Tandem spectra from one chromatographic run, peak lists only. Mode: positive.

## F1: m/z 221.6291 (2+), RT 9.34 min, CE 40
55.055;7  58.066;22  67.055;41  69.071;10  79.055;8  81.070;81  83.086;7  90.977;16  93.070;10  95.086;100  107.086;9  109.101;54  121.101;15  123.117;22  133.101;7  137.133;11  147.117;8  203.180;16

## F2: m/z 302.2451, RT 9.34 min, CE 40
215.485;2  302.245;100

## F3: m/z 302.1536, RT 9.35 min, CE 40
216.060;100  216.087;96

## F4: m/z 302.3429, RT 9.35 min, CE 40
213.530;100

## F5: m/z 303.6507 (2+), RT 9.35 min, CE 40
62.492;26  62.495;20  300.956;100

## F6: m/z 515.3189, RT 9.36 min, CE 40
104.107;1  185.043;1  300.965;3  515.318;100

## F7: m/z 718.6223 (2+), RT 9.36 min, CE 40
109.101;4  159.609;24  160.112;3  168.614;25  169.116;5  175.623;3  214.319;3  214.344;9  299.237;42  299.739;15  308.295;3  438.865;18  439.366;10  439.871;3  575.503;6  576.506;7  577.514;100  578.519;9

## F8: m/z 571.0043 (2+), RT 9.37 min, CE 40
160.625;38  161.126;9  169.631;17  213.459;12  291.248;84  291.750;38  292.249;12  300.253;52  300.755;27  309.259;9  320.244;32  321.246;10  430.876;100  431.378;76  431.878;26  439.882;16  440.383;10  571.005;26

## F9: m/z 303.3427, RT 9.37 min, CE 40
216.045;100  216.081;31  300.969;36

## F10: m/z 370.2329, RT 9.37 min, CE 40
58.066;3  73.048;2  76.076;2  90.977;81  91.058;2  213.812;2  213.837;16  285.010;2  300.946;2  302.246;100  302.277;1  302.288;1  303.249;8  311.080;1  355.072;2

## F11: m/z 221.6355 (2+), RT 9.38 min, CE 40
58.066;24  67.055;43  69.071;10  79.055;12  81.070;83  83.086;7  90.977;19  93.070;11  95.086;100  107.086;11  109.101;55  121.101;18  123.117;24  133.101;7  135.117;8  137.133;10  147.117;8  203.180;17

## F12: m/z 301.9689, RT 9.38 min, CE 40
300.938;1  300.982;1  302.245;100

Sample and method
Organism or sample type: Triticum aestivum
Mass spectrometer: Thermo Q Exactive HF-X Orbitrap
Method: positive polarity, C18
Extract: 80% methanol
Material: grain
Strain: Zhengmai 7698
Sample: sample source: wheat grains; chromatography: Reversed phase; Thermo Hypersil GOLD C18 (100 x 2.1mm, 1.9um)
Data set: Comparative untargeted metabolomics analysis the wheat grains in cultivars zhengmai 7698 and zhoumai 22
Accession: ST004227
